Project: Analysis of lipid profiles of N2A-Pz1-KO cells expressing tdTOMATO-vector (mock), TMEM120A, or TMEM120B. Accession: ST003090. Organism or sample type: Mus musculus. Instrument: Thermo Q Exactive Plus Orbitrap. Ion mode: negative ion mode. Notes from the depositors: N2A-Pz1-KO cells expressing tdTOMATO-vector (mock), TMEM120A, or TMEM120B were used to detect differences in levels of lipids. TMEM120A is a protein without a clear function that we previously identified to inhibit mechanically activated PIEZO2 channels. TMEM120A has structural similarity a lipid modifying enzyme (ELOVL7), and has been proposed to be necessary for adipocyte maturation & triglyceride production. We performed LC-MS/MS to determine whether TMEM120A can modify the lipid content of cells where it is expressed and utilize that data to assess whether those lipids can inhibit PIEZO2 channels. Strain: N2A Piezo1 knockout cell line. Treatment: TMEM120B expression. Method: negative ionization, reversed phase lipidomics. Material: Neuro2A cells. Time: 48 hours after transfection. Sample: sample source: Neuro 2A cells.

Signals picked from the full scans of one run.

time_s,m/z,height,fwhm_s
833,778.5990,8.1e6,11
834,766.5415,2.9e7,10
834,895.6294,4.5e5,12
834,832.6083,1.9e6,16
834,829.6168,5.5e5,14
835,848.5456,4.0e5,10
835,824.5428,3.4e5,12
836,595.5416,6.0e5,11
836,754.5416,5.1e5,8
836,894.2601,8.1e6,9
836,792.5575,6.7e6,11
836,921.2784,2.9e6,11
836,920.3103,2.5e6,12
836,487.3789,9.8e5,11
836,676.5301,8.5e5,9
836,790.5989,7.5e5,20
836,780.5718,3.8e5,8
837,804.6142,2.8e7,11
837,730.5397,8.9e5,10
838,871.6294,1.4e6,15
838,817.6457,1.1e6,11
838,866.6311,4.1e5,9
838,807.6236,8.5e5,10
838,791.6026,3.8e5,19
839,858.6257,9.0e5,15
839,918.3039,3.6e7,12
839,870.6261,2.5e6,15
839,980.3210,1.8e6,11
839,584.5451,1.3e6,10
839,922.2817,1.1e6,10
839,886.6180,8.8e5,10
839,818.6479,5.9e5,9
839,559.4974,3.6e5,6
839,488.3822,3.5e5,11
840,830.6293,7.1e6,13
840,820.6092,4.5e6,11
840,726.5456,2.1e6,12
840,832.6358,1.0e6,12
840,790.5618,3.6e5,8
840,880.6675,1.4e6,11
841,702.5453,9.0e6,10
841,583.5417,3.7e6,10
841,831.6326,3.6e6,13
842,367.3579,1.8e7,10
842,449.3610,3.6e5,9
843,854.6308,7.0e5,14
843,843.6633,6.7e5,13
843,906.6827,4.9e5,14
843,369.3647,6.3e5,10
844,848.6325,5.0e6,13
844,929.6312,5.6e5,15
844,393.3736,2.5e6,10
845,776.5620,9.3e5,12
845,846.6262,3.4e7,13
845,928.6277,1.1e6,16
845,539.5152,8.6e5,11
845,718.5410,4.3e5,10
845,600.5124,3.5e5,10
846,768.5574,5.0e6,12
846,624.5573,2.4e6,11
846,869.6783,6.1e5,13
846,849.6016,4.5e5,15
846,849.6352,1.1e6,13
846,754.5683,5.0e5,8
847,449.4361,4.6e5,15
847,994.2541,3.7e5,11
847,625.5607,1.1e6,12
847,747.5643,4.4e5,11
848,728.5608,3.3e6,14
848,1018.2981,2.5e6,10
848,752.5623,3.4e6,12
848,846.3432,1.2e6,11
848,437.4362,4.6e5,15
849,744.5554,1.8e7,12
849,908.6409,4.6e5,17
849,822.5803,4.2e5,14
849,729.5641,1.6e6,14
850,795.5760,1.1e6,13
850,627.5317,4.0e5,11
850,599.4889,3.7e5,10
850,451.4518,1.1e6,13
850,819.6329,3.5e5,19
851,896.6413,4.3e5,15
852,954.6457,3.5e5,13
852,794.5727,2.2e6,12
852,818.6295,6.8e5,19
852,826.5595,5.2e5,13
852,875.6503,3.4e5,13
853,872.6414,8.6e6,15
853,650.5726,6.9e5,11
854,778.5777,9.1e5,13
855,856.6470,4.7e5,16
856,807.6334,3.3e6,13
856,381.3736,1.1e6,11
856,625.5050,9.8e5,11
856,860.6417,5.6e5,15
857,770.5732,3.1e6,13
857,898.6569,5.6e5,15
857,808.6365,9.0e5,13
858,806.6301,6.9e6,13
858,652.5237,4.2e5,11
858,888.6340,3.5e5,12
858,899.6603,3.7e5,15
859,832.6451,1.5e7,13
859,914.6490,7.2e5,15
859,465.4675,3.7e5,21
859,754.5785,1.5e6,13
859,651.5204,1.1e6,11
860,846.6817,1.1e6,13
860,704.5616,5.5e5,12
861,623.5733,9.3e5,12
861,915.6524,4.1e5,15
861,894.6617,3.6e5,15
861,797.5918,3.5e5,12
862,780.5934,5.1e5,12
863,730.5763,7.7e6,13
863,845.6787,2.0e6,13
863,701.5373,8.8e5,11
863,796.5888,6.6e5,13
863,646.5643,8.3e5,10
864,871.6940,3.5e6,15
864,677.5377,6.1e5,13
864,567.5470,4.7e5,10
864,842.6761,4.5e5,11
864,858.6627,1.5e6,15
866,874.6571,5.5e6,13
866,572.4319,4.3e5,10
866,868.6913,4.1e5,12
867,652.5884,2.3e6,11
867,688.5828,4.6e5,16
868,395.3893,5.6e6,10
868,756.5939,1.6e6,13
868,876.6634,8.8e5,13
869,627.5206,1.5e6,10
869,421.4049,1.3e6,11
869,687.5794,8.9e5,16
869,757.5972,7.9e5,13
870,772.5888,1.2e6,13
870,655.5628,5.4e5,12
871,900.6724,2.4e6,13
871,859.6943,5.0e5,14
871,678.6056,1.7e6,11
871,727.5737,4.8e5,15
872,713.5947,4.4e5,13
872,681.5800,4.9e5,10
872,479.4831,4.9e5,13
873,798.6041,7.0e5,13
873,653.5360,4.2e6,11
873,704.6208,2.0e6,12
873,491.4830,5.4e5,13
873,697.5439,3.9e5,9
873,707.5953,3.8e5,11
873,629.4918,3.6e5,11
875,493.4986,1.1e6,13
877,679.5532,4.0e6,11
879,860.6784,2.8e6,13
879,681.5597,4.2e5,11
879,703.5528,3.6e6,11
879,758.6093,3.1e6,12
879,874.7129,1.9e6,13
879,870.7071,1.0e6,11
879,835.6644,8.9e5,12
879,566.5517,3.7e5,10
880,1027.6040,7.8e5,11
880,732.5930,3.6e5,12
880,692.6211,5.1e5,14
881,875.7160,6.1e5,12
881,873.7096,3.6e6,13
881,598.5525,4.2e5,10
881,760.6157,3.8e5,12
881,651.6044,3.5e5,11
882,784.6248,5.8e5,12
882,597.5846,5.0e5,11
882,886.6934,4.5e5,12
883,531.4687,6.2e5,11
883,595.5780,5.8e6,11
884,680.6213,4.1e6,11
884,729.5681,4.0e5,11
884,529.4621,7.8e6,11
884,715.6102,1.2e6,16
884,656.5752,5.8e5,11
886,902.6881,2.8e6,13
886,800.6195,7.6e5,13
886,716.6135,5.1e5,16
886,682.6273,4.9e5,10
886,684.6003,3.9e5,10
888,706.6365,9.0e6,11
888,655.5517,2.1e6,10
888,705.5689,2.1e6,11
888,709.6108,1.7e6,11
888,928.7033,1.5e6,15
888,683.5957,1.3e6,10
888,682.5923,1.0e6,11
888,768.6536,5.3e5,10
888,424.4239,4.8e5,10
889,449.4362,1.5e6,10
889,850.6365,6.7e5,11
890,527.4465,1.9e6,12
890,423.4206,1.5e6,10
891,681.5690,4.1e6,10
892,695.6404,4.7e5,12
893,1056.6380,1.7e6,11
894,955.6432,9.2e5,11
894,694.6368,9.6e5,12
894,1057.6411,5.7e5,11
894,889.7125,4.7e5,12
894,536.5487,3.6e5,12
895,1055.6347,3.2e6,11
895,1071.6320,9.1e5,11
895,1058.6093,7.4e5,10
895,1155.6280,4.4e5,10
895,521.5299,4.3e5,12
895,956.6464,4.9e5,11
896,707.5844,2.2e6,11
896,594.5829,1.2e6,10
896,888.7091,8.5e5,13
896,535.5454,8.1e5,13
896,786.6404,7.9e5,11
896,862.6944,7.5e5,14
897,609.5944,5.3e5,10
898,599.5649,5.9e5,11
899,623.6098,3.2e7,10
899,685.6265,9.4e5,10
899,828.6502,6.7e5,13
899,711.6265,1.7e6,11
899,626.5839,1.5e6,10
899,904.7041,8.9e5,15
899,650.6090,5.1e5,10
900,708.6521,9.5e6,11
900,684.6081,1.0e6,11
900,770.6693,5.7e5,10
900,829.6535,3.9e5,12
902,709.6554,4.7e6,11
902,930.7189,2.8e6,14
902,956.7367,6.6e5,15
902,713.4949,3.6e5,18
904,683.5847,8.2e5,10
904,957.7401,4.1e5,16
906,451.4519,4.5e5,11
907,477.4675,3.1e6,10
908,709.6000,1.0e6,10
912,563.5772,3.6e5,12
912,577.5928,6.6e5,13
914,678.6422,3.8e5,10
915,735.6118,5.6e5,17
916,795.6319,9.4e5,10
916,958.7525,9.3e5,16
918,711.6152,5.7e5,10
921,737.6309,8.7e5,10
922,505.4987,3.7e6,10
922,763.6483,3.4e5,11
929,619.6401,4.3e5,14
931,986.7834,3.9e5,17
933,739.6466,1.0e6,10
934,765.6640,8.3e5,11
940,533.5299,7.2e5,10
950,767.6797,4.7e5,11
976,965.8068,4.5e5,12
994,288.0305,4.3e5,491
1048,206.0070,2.0e6,327
1048,242.1762,4.0e5,311
1049,265.0482,1.2e6,327
1050,287.9942,7.2e5,500
1051,343.0876,6.1e5,405
1138,337.2360,6.3e5,380
1222,203.0326,4.5e6,393
1242,365.2672,5.3e5,378
1294,204.0359,4.7e5,376
1305,285.0356,1.1e6,323
1328,367.0386,6.5e5,285
1328,449.0417,4.7e5,24
1333,537.0162,7.2e5,10
1333,362.9816,3.9e5,16
1334,469.0291,4.3e6,9
1334,633.0353,1.6e6,8
1334,291.0074,1.2e6,11
1334,797.0435,4.3e5,9
1334,551.0317,2.9e6,8
1334,373.0104,1.2e6,10
1334,715.0394,1.1e6,9
1334,701.0240,4.4e5,10
1335,305.0230,1.2e7,10
1335,387.0260,7.6e6,9
1335,455.0134,8.8e5,10
1335,402.9999,7.5e5,8
1335,619.0199,5.7e5,10
1336,223.0200,8.5e6,11
1336,485.0029,5.3e5,8
1336,567.0062,4.6e5,8
1337,320.9968,7.6e5,8
1337,365.0315,4.9e5,13
1337,283.0285,8.3e5,17
1354,201.0256,2.3e6,31
